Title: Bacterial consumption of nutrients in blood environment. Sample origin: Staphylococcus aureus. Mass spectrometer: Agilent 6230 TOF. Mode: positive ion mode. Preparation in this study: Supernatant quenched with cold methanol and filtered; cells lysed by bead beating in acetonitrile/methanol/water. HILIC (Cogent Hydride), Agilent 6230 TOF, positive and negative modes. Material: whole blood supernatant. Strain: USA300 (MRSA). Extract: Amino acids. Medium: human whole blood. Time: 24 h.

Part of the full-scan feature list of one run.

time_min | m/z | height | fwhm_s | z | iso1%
5.21 | 130.160 | 2.3e6 | 8 | 1 | 10
5.21 | 227.128 | 5.7e5 | 7 | 1 | 12
5.21 | 306.196 | 2.6e5 | 5 | 1 | 20
5.21 | 269.129 | 2.4e5 | 4 | 1 | 16
5.21 | 171.150 | 2.0e5 | 6 | - | -
5.21 | 171.183 | 1.8e5 | 6 | - | -
5.21 | 245.139 | 1.0e5 | 7 | - | -
5.21 | 156.140 | 5.8e4 | 6 | - | -
5.21 | 285.104 | 5.8e4 | 3 | - | -
5.21 | 415.046 | 5.1e4 | 192 | - | -
5.21 | 155.094 | 4.8e4 | 8 | - | -
5.22 | 60.056 | 3.3e5 | 6 | - | -
5.22 | 382.189 | 1.5e5 | 4 | - | -
5.22 | 152.024 | 9.5e4 | 6 | - | -
5.22 | 723.541 | 6.0e4 | 10 | 1 | 47
5.22 | 116.120 | 5.3e4 | 176 | - | -
5.24 | 177.077 | 4.2e5 | 5 | 1 | 8
5.24 | 243.220 | 2.8e5 | 5 | 1 | 15
5.24 | 174.121 | 6.4e4 | 4 | - | -
5.24 | 144.983 | 4.2e4 | 8 | - | -
5.26 | 249.111 | 1.1e6 | 5 | 1 | 11
5.26 | 136.050 | 1.0e6 | 5 | 1 | 6
5.26 | 114.066 | 8.6e5 | 8 | 1 | 5
5.26 | 362.170 | 1.2e5 | 4 | - | -
5.26 | 243.158 | 1.1e5 | 6 | 1 | 16
5.26 | 154.060 | 1.0e5 | 5 | - | -
5.26 | 130.098 | 8.3e4 | 7 | - | -
5.26 | 317.099 | 8.2e4 | 4 | - | -
5.26 | 172.118 | 8.1e4 | 5 | - | -
5.26 | 289.052 | 7.4e4 | 5 | - | -
5.26 | 267.122 | 6.5e4 | 5 | - | -
5.26 | 214.134 | 6.3e4 | 7 | - | -
5.26 | 199.126 | 5.1e4 | 5 | - | -
5.26 | 224.178 | 5.0e4 | 5 | - | -
5.27 | 187.158 | 1.4e6 | 6 | 1 | 11
5.27 | 151.126 | 8.5e4 | 5 | - | -
5.27 | 165.140 | 7.6e4 | 5 | - | -
5.27 | 183.164 | 4.1e4 | 8 | - | -
5.29 | 74.097 | 9.2e6 | 12 | 1 | 5
5.29 | 115.123 | 6.3e5 | 11 | - | -
5.29 | 150.129 | 2.0e5 | 6 | - | -
5.31 | 218.082 | 4.9e4 | 7 | - | -
5.34 | 102.128 | 2.3e5 | 28 | 1 | 7
5.36 | 122.092 | 7.8e5 | 5 | 1 | 8
5.41 | 566.892 | 6.0e4 | 81 | - | -
5.46 | 146.070 | 2.1e5 | 122 | 1 | 8
5.46 | 430.918 | 8.3e4 | 83 | - | -
5.46 | 702.865 | 5.3e4 | 81 | 1 | 14
5.46 | 173.074 | 4.7e4 | 13 | - | -
5.47 | 838.839 | 4.9e4 | 77 | 1 | 16
5.47 | 770.852 | 4.8e4 | 79 | - | -
5.47 | 906.825 | 4.1e4 | 76 | - | -
5.51 | 498.905 | 7.0e4 | 82 | - | -
5.57 | 173.032 | 1.6e5 | 168 | - | -
5.62 | 634.879 | 5.2e4 | 80 | - | -
5.64 | 614.343 | 8.0e4 | 13 | 1 | 33
5.66 | 546.356 | 2.8e5 | 14 | 1 | 30
5.66 | 362.930 | 9.3e4 | 84 | - | -
5.66 | 566.325 | 5.6e4 | 13 | 1 | 31
5.71 | 294.943 | 9.3e4 | 86 | - | -
5.72 | 612.327 | 4.3e4 | 14 | 1 | 35
5.74 | 544.341 | 1.5e5 | 14 | 1 | 30
5.81 | 226.954 | 2.0e5 | 85 | - | -
5.82 | 610.312 | 4.1e4 | 14 | 1 | 31
5.84 | 542.325 | 1.4e5 | 14 | 1 | 30
5.87 | 199.993 | 6.7e4 | 115 | - | -
5.89 | 104.107 | 4.7e6 | 57 | 1 | 8
5.89 | 518.326 | 8.3e5 | 15 | 1 | 27
5.89 | 722.285 | 4.5e4 | 15 | 1 | 29
5.91 | 586.312 | 2.3e5 | 15 | 1 | 29
5.91 | 654.299 | 8.5e4 | 15 | 1 | 31
5.91 | 496.343 | 8.3e4 | 15 | 1 | 30
6.04 | 546.356 | 3.1e5 | 13 | 1 | 29
6.04 | 614.343 | 8.2e4 | 13 | 1 | 30
6.04 | 566.325 | 5.8e4 | 12 | 1 | 32
6.14 | 544.340 | 1.7e5 | 13 | 1 | 30
6.14 | 158.966 | 1.2e5 | 127 | - | -
6.14 | 612.327 | 4.8e4 | 12 | 1 | 31
6.17 | 173.073 | 4.8e4 | 12 | - | -
6.19 | 90.977 | 3.2e5 | 178 | - | -
6.26 | 542.325 | 1.6e5 | 12 | 1 | 29
6.26 | 610.312 | 4.5e4 | 12 | 1 | 32
6.32 | 518.326 | 9.3e5 | 13 | 1 | 27
6.32 | 586.312 | 2.5e5 | 13 | 1 | 28
6.32 | 654.299 | 9.4e4 | 13 | 1 | 30
6.34 | 496.343 | 8.5e4 | 13 | 1 | 28
6.34 | 722.286 | 4.3e4 | 13 | 1 | 32
6.42 | 60.072 | 4.5e4 | 89 | - | -
6.44 | 190.048 | 1.5e5 | 172 | - | -
6.49 | 122.059 | 2.4e6 | 217 | 1 | 6
6.49 | 132.004 | 2.2e5 | 185 | - | -
6.49 | 106.046 | 1.3e5 | 217 | - | -
6.49 | 149.020 | 1.0e5 | 185 | - | -
6.51 | 173.076 | 5.7e4 | 98 | - | -
6.54 | 701.496 | 6.4e5 | 16 | 1 | 42
6.54 | 769.482 | 6.8e4 | 15 | 1 | 45
6.67 | 132.076 | 5.3e4 | 29 | - | -
6.99 | 701.496 | 6.3e5 | 14 | 1 | 40
6.99 | 769.482 | 6.9e4 | 14 | 1 | 43
6.99 | 310.918 | 3.9e4 | 112 | - | -
7.01 | 717.470 | 1.9e5 | 13 | 1 | 44
7.02 | 242.930 | 6.6e4 | 124 | - | -
7.85 | 141.117 | 7.7e4 | 125 | - | -
7.97 | 174.941 | 5.9e4 | 133 | - | -
8.00 | 156.047 | 4.9e4 | 21 | - | -
8.05 | 164.996 | 5.8e4 | 125 | - | -
8.10 | 106.953 | 1.6e5 | 180 | - | -
8.10 | 190.053 | 8.0e4 | 21 | 1 | 11
8.25 | 174.945 | 5.4e4 | 15 | - | -
8.30 | 106.955 | 1.6e5 | 15 | - | -
8.30 | 190.920 | 4.0e4 | 15 | - | -
8.35 | 105.047 | 2.2e6 | 15 | 1 | 5
8.35 | 64.020 | 1.5e6 | 15 | - | -
8.35 | 97.010 | 1.4e6 | 15 | 1 | 4
8.35 | 139.079 | 5.4e5 | 15 | - | -
8.35 | 81.992 | 1.6e5 | 15 | - | -
8.35 | 123.066 | 1.4e5 | 15 | - | -
8.35 | 146.075 | 1.2e5 | 15 | - | -
8.35 | 155.054 | 1.2e5 | 15 | - | -
8.35 | 122.930 | 1.1e5 | 15 | - | -
8.35 | 80.997 | 5.7e4 | 15 | - | -
8.37 | 147.981 | 1.1e5 | 190 | - | -
8.50 | 553.374 | 6.7e4 | 97 | - | -
8.55 | 82.034 | 4.3e4 | 221 | - | -
8.62 | 105.049 | 2.2e6 | 15 | - | -
8.62 | 81.037 | 9.4e5 | 15 | - | -
8.62 | 190.055 | 6.5e4 | 15 | - | -
8.62 | 65.024 | 4.3e4 | 15 | - | -
8.67 | 123.068 | 1.4e5 | 15 | - | -
8.67 | 106.052 | 1.2e5 | 15 | - | -
8.72 | 130.167 | 1.2e6 | 15 | - | -
8.72 | 101.077 | 2.3e5 | 15 | - | -
8.72 | 189.061 | 4.5e4 | 15 | - | -
8.74 | 176.016 | 3.9e4 | 14 | - | -
8.77 | 118.096 | 4.0e4 | 33 | - | -
8.79 | 156.049 | 8.2e4 | 13 | - | -
8.79 | 371.253 | 6.9e4 | 13 | 1 | 22
8.84 | 483.321 | 1.0e5 | 16 | 2 | 60
8.94 | 254.170 | 5.8e5 | 90 | 1 | 15
9.00 | 190.919 | 5.7e4 | 121 | - | -
9.04 | 255.164 | 9.1e4 | 18 | - | -
9.04 | 190.910 | 5.6e4 | 18 | - | -
9.04 | 206.884 | 4.9e4 | 18 | - | -
9.07 | 189.061 | 4.9e4 | 50 | - | -
9.09 | 367.238 | 9.8e4 | 18 | - | -
9.12 | 206.895 | 4.5e4 | 53 | - | -
9.14 | 141.110 | 5.6e4 | 18 | - | -
9.14 | 189.050 | 4.8e4 | 18 | - | -
9.15 | 122.931 | 2.8e5 | 51 | - | -
9.15 | 124.929 | 4.4e4 | 52 | - | -
9.19 | 101.067 | 2.1e5 | 18 | - | -
9.19 | 399.121 | 1.2e5 | 18 | - | -
9.19 | 124.918 | 4.5e4 | 18 | - | -
9.24 | 130.156 | 1.2e6 | 18 | - | -
9.24 | 155.044 | 1.8e5 | 18 | - | -
9.24 | 80.989 | 8.2e4 | 18 | - | -
9.24 | 98.004 | 8.0e4 | 18 | - | -
9.24 | 119.102 | 4.9e4 | 18 | - | -
9.24 | 140.027 | 4.5e4 | 18 | - | -
9.24 | 274.872 | 3.9e4 | 18 | - | -
9.25 | 491.309 | 2.6e5 | 15 | 2 | 58
9.25 | 533.292 | 5.0e4 | 15 | 2 | 58
9.27 | 943.634 | 8.5e4 | 13 | 1 | 55
9.34 | 79.993 | 3.2e6 | 192 | - | -
9.34 | 138.037 | 5.8e5 | 232 | 1 | 6
9.37 | 97.009 | 2.1e6 | 197 | 1 | 4
9.39 | 80.996 | 8.5e4 | 195 | - | -
9.40 | 79.986 | 3.3e6 | 18 | 1 | 3
9.40 | 130.156 | 1.3e6 | 18 | - | -
9.40 | 101.067 | 2.1e5 | 18 | - | -
9.40 | 155.044 | 2.0e5 | 18 | - | -
9.40 | 190.910 | 5.0e4 | 18 | - | -
9.40 | 189.050 | 4.8e4 | 18 | - | -
9.42 | 155.053 | 1.8e5 | 189 | - | -
9.42 | 273.086 | 1.3e5 | 32 | - | -
9.42 | 235.130 | 4.7e4 | 31 | - | -
9.44 | 99.007 | 1.7e5 | 189 | - | -
9.45 | 97.001 | 2.2e6 | 18 | - | -
9.45 | 254.160 | 5.3e5 | 18 | 1 | 15
9.45 | 121.012 | 4.0e5 | 18 | - | -
9.45 | 81.984 | 2.5e5 | 18 | - | -
9.45 | 98.999 | 1.7e5 | 18 | 1 | 4
9.45 | 273.074 | 1.4e5 | 18 | 1 | 14
9.45 | 235.118 | 4.6e4 | 18 | - | -
9.50 | 138.028 | 5.9e5 | 18 | 1 | 6
9.50 | 98.004 | 8.0e4 | 18 | - | -
9.52 | 121.019 | 3.9e5 | 231 | - | -
9.55 | 74.093 | 4.3e6 | 18 | 1 | 5
9.60 | 132.135 | 6.6e4 | 18 | - | -
9.70 | 399.128 | 1.2e5 | 249 | - | -
9.94 | 241.038 | 2.0e5 | 17 | 1 | 9
10.34 | 241.040 | 4.0e5 | 15 | 1 | 10
10.34 | 254.171 | 2.6e5 | 18 | - | -
10.35 | 241.037 | 3.8e5 | 12 | 1 | 10
10.39 | 81.993 | 1.4e5 | 21 | - | -
10.39 | 98.013 | 4.9e4 | 21 | - | -
10.44 | 79.995 | 1.9e6 | 12 | - | -
10.49 | 131.168 | 1.3e5 | 21 | - | -
10.49 | 99.009 | 9.7e4 | 21 | - | -
10.49 | 80.997 | 5.1e4 | 12 | - | -
10.49 | 171.193 | 4.5e4 | 21 | - | -
10.49 | 122.930 | 4.2e4 | 12 | - | -
10.54 | 121.055 | 5.4e5 | 12 | - | -
10.54 | 75.104 | 2.4e5 | 21 | - | -
10.54 | 146.075 | 1.9e5 | 21 | - | -
10.54 | 162.085 | 5.0e4 | 21 | - | -
10.54 | 87.096 | 3.9e4 | 12 | - | -
10.60 | 235.126 | 6.5e4 | 19 | - | -
10.62 | 257.107 | 5.4e4 | 18 | - | -
10.64 | 273.081 | 9.6e4 | 18 | 1 | 16
10.69 | 75.102 | 2.6e5 | 202 | - | -
10.74 | 74.099 | 5.2e6 | 205 | - | -
10.77 | 255.054 | 5.5e4 | 10 | 1 | 11
10.79 | 149.132 | 9.3e4 | 25 | - | -
11.09 | 207.211 | 1.5e5 | 8 | 1 | 12
11.09 | 243.188 | 8.0e4 | 8 | - | -
11.09 | 321.205 | 4.1e4 | 10 | - | -
11.10 | 104.109 | 2.0e7 | 25 | 1 | 8
11.12 | 60.081 | 1.9e5 | 92 | 1 | 4
11.14 | 58.067 | 4.0e4 | 25 | - | -
11.19 | 102.128 | 1.5e5 | 165 | - | -
11.27 | 230.195 | 3.2e6 | 12 | 1 | 13
11.27 | 268.151 | 7.2e4 | 14 | - | -
11.27 | 252.177 | 6.7e4 | 12 | - | -
11.27 | 244.208 | 5.0e4 | 8 | 1 | 16
11.29 | 230.192 | 3.3e6 | 11 | 1 | 13
11.29 | 231.194 | 4.3e5 | 11 | 1 | 10
11.29 | 268.148 | 7.6e4 | 11 | - | -
11.29 | 252.173 | 6.5e4 | 11 | - | -
11.29 | 258.115 | 4.2e4 | 7 | - | -
11.29 | 280.101 | 3.9e4 | 8 | - | -
11.30 | 296.072 | 6.5e4 | 6 | - | -
11.32 | 94.067 | 8.9e4 | 21 | - | -
11.37 | 115.126 | 1.7e5 | 181 | - | -
11.37 | 132.142 | 9.7e4 | 185 | - | -
11.37 | 87.093 | 5.7e4 | 128 | - | -
11.39 | 199.113 | 5.0e4 | 8 | - | -
11.39 | 83.062 | 4.9e4 | 99 | - | -
11.40 | 141.116 | 1.4e5 | 45 | 1 | 11
11.42 | 199.117 | 4.3e4 | 7 | 1 | 15
11.44 | 178.127 | 3.9e4 | 61 | - | -
11.45 | 131.117 | 7.1e4 | 57 | - | -
11.45 | 247.164 | 4.3e4 | 4 | - | -
11.52 | 133.090 | 4.6e4 | 61 | - | -
11.54 | 230.192 | 4.4e6 | 8 | 1 | 13
11.54 | 252.174 | 8.7e4 | 8 | - | -
11.54 | 268.148 | 7.2e4 | 8 | - | -
11.59 | 190.050 | 6.1e4 | 89 | - | -
11.59 | 171.190 | 4.9e4 | 242 | 1 | 15
11.60 | 131.165 | 1.5e5 | 288 | - | -
11.63 | 90.978 | 1.1e5 | 89 | - | -
11.63 | 173.033 | 5.6e4 | 89 | - | -
11.65 | 130.163 | 1.4e6 | 307 | - | -
11.65 | 132.005 | 7.7e4 | 89 | - | -
11.65 | 121.120 | 4.6e4 | 12 | - | -
11.68 | 101.074 | 3.1e5 | 60 | - | -
11.68 | 149.022 | 4.1e4 | 92 | - | -
11.70 | 147.102 | 5.1e4 | 27 | - | -
11.72 | 200.179 | 2.0e5 | 12 | 1 | 12
11.72 | 156.079 | 1.4e5 | 7 | - | -
11.73 | 200.181 | 2.1e5 | 12 | 1 | 12
11.80 | 229.158 | 9.8e4 | 31 | - | -
11.85 | 133.099 | 3.4e5 | 7 | - | -
11.85 | 94.066 | 1.2e5 | 14 | 1 | 9
11.85 | 116.072 | 4.4e4 | 8 | - | -
11.87 | 309.170 | 5.3e4 | 19 | - | -
11.90 | 175.122 | 1.2e5 | 9 | - | -
11.92 | 149.131 | 2.3e5 | 55 | 1 | 13
11.92 | 194.122 | 5.3e4 | 54 | - | -
11.98 | 147.115 | 3.1e6 | 6 | 1 | 8
11.98 | 130.088 | 1.6e5 | 14 | - | -
11.98 | 170.096 | 8.3e4 | 7 | 1 | 15
11.98 | 121.117 | 5.4e4 | 41 | - | -
11.98 | 169.094 | 5.3e4 | 11 | - | -
12.00 | 189.138 | 1.4e5 | 6 | 1 | 11
12.00 | 129.103 | 5.4e4 | 64 | - | -
12.00 | 143.121 | 4.5e4 | 70 | - | -
12.02 | 200.179 | 2.2e5 | 9 | 1 | 13
12.02 | 203.154 | 1.5e5 | 5 | 1 | 12
12.02 | 161.131 | 8.9e4 | 5 | - | -
12.03 | 383.153 | 5.5e4 | 149 | - | -
12.05 | 120.110 | 4.6e4 | 56 | - | -
12.08 | 110.022 | 1.2e5 | 12 | - | -
12.10 | 89.509 | 6.3e4 | 13 | - | -
12.12 | 112.061 | 1.0e5 | 37 | - | -
12.15 | 103.058 | 1.0e5 | 12 | - | -
12.25 | 227.092 | 4.5e4 | 31 | - | -
12.27 | 226.095 | 1.2e5 | 43 | - | -
12.28 | 168.053 | 9.4e4 | 41 | - | -
12.28 | 127.030 | 8.4e4 | 42 | - | -
12.30 | 185.069 | 2.6e5 | 43 | - | -
12.30 | 245.119 | 6.9e4 | 12 | - | -
12.30 | 315.029 | 6.1e4 | 32 | - | -
12.30 | 214.095 | 5.2e4 | 41 | - | -
12.30 | 187.074 | 5.1e4 | 43 | - | -
12.32 | 243.104 | 1.7e5 | 34 | - | -
12.32 | 231.109 | 7.2e4 | 42 | - | -
12.32 | 184.550 | 5.6e4 | 32 | - | -
12.32 | 228.100 | 5.2e4 | 19 | - | -
12.32 | 193.059 | 4.1e4 | 34 | 1 | 24
12.32 | 176.042 | 3.9e4 | 33 | - | -
12.38 | 179.098 | 4.6e4 | 209 | - | -
12.40 | 213.056 | 7.6e4 | 33 | - | -
12.40 | 208.045 | 6.8e4 | 33 | - | -
12.42 | 201.047 | 8.7e5 | 38 | 1 | 10
12.42 | 242.074 | 8.1e5 | 37 | - | -
12.42 | 143.004 | 5.6e5 | 36 | 1 | 5
12.42 | 184.031 | 3.2e5 | 36 | - | -
12.42 | 260.092 | 1.4e5 | 39 | - | -
12.42 | 84.961 | 1.4e5 | 37 | - | -
12.42 | 230.074 | 1.2e5 | 36 | - | -
12.42 | 244.095 | 1.1e5 | 36 | - | -
12.42 | 331.007 | 9.6e4 | 31 | - | -
12.42 | 192.540 | 7.8e4 | 31 | - | -
12.42 | 122.549 | 7.5e4 | 55 | - | -
12.42 | 125.987 | 5.9e4 | 37 | - | -
12.42 | 172.028 | 5.2e4 | 31 | 2 | 14
12.42 | 313.991 | 5.1e4 | 31 | - | -
12.42 | 221.561 | 4.9e4 | 30 | - | -
12.42 | 272.965 | 4.1e4 | 30 | - | -
12.43 | 225.059 | 3.3e5 | 38 | - | -
12.43 | 167.016 | 5.5e4 | 38 | - | -
12.43 | 61.008 | 4.9e4 | 60 | - | -
12.50 | 245.116 | 6.4e4 | 13 | - | -
12.50 | 227.089 | 4.1e4 | 13 | - | -
12.70 | 161.130 | 7.4e4 | 12 | - | -
12.73 | 157.171 | 9.6e4 | 12 | - | -
12.75 | 112.085 | 2.0e5 | 11 | - | -
12.78 | 252.983 | 4.4e4 | 31 | - | -
12.83 | 352.051 | 4.6e4 | 34 | - | -
12.85 | 189.180 | 1.8e5 | 9 | 1 | 9
12.87 | 207.066 | 4.2e5 | 86 | - | -
12.87 | 294.010 | 4.9e4 | 35 | - | -
12.88 | 103.123 | 1.2e5 | 11 | - | -
12.88 | 311.025 | 8.7e4 | 35 | - | -
12.88 | 309.028 | 7.6e4 | 34 | - | -
12.88 | 250.986 | 4.4e4 | 33 | - | -
12.90 | 208.062 | 5.2e4 | 14 | - | -
12.90 | 292.013 | 5.0e4 | 34 | - | -
12.92 | 188.179 | 1.4e6 | 11 | - | -
12.92 | 231.110 | 4.3e4 | 19 | - | -
12.93 | 245.117 | 4.6e4 | 12 | - | -
12.97 | 167.070 | 4.6e4 | 80 | - | -
13.02 | 195.066 | 1.2e5 | 83 | - | -
13.02 | 158.005 | 4.1e4 | 47 | - | -
13.03 | 179.071 | 3.6e5 | 95 | - | -
13.03 | 149.020 | 1.2e5 | 172 | - | -
13.03 | 72.081 | 1.0e5 | 23 | - | -
13.03 | 199.031 | 6.1e4 | 61 | - | -
13.03 | 241.110 | 5.2e4 | 171 | - | -
13.03 | 221.116 | 4.7e4 | 200 | - | -
13.07 | 141.106 | 5.7e4 | 12 | - | -
13.08 | 208.062 | 4.4e4 | 155 | - | -
13.10 | 106.086 | 6.4e4 | 8 | - | -
13.12 | 269.113 | 4.4e4 | 9 | - | -
13.15 | 75.096 | 6.6e4 | 13 | - | -
13.18 | 146.166 | 1.7e5 | 10 | - | -
13.22 | 287.249 | 1.8e6 | 13 | 1 | 18
13.22 | 160.181 | 1.7e5 | 11 | 1 | 11
13.22 | 144.127 | 1.7e5 | 13 | 1 | 4
13.30 | 75.078 | 7.0e4 | 13 | - | -
13.32 | 133.133 | 3.8e5 | 21 | - | -
13.35 | 245.237 | 4.0e4 | 12 | 1 | 18
13.45 | 203.226 | 7.0e4 | 12 | 1 | 14
13.47 | 106.086 | 7.4e4 | 9 | - | -
14.43 | 269.111 | 4.2e4 | 15 | - | -
17.11 | 269.111 | 5.5e4 | 46 | - | -
17.81 | 269.113 | 4.7e4 | 30 | - | -
18.28 | 197.079 | 8.7e4 | 425 | - | -
18.33 | 179.076 | 1.2e5 | 49 | - | -
18.41 | 269.113 | 5.6e4 | 18 | - | -
18.61 | 269.113 | 5.9e4 | 30 | - | -
19.26 | 179.076 | 1.2e5 | 12 | - | -
20.31 | 179.077 | 1.2e5 | 46 | - | -
21.53 | 269.115 | 5.3e4 | 24 | 1 | 17
22.33 | 179.078 | 1.1e5 | 18 | - | -
22.41 | 269.115 | 5.3e4 | 9 | - | -
23.01 | 179.078 | 1.1e5 | 21 | - | -
23.26 | 197.115 | 1.3e5 | 425 | - | -
23.63 | 179.078 | 1.1e5 | 12 | - | -
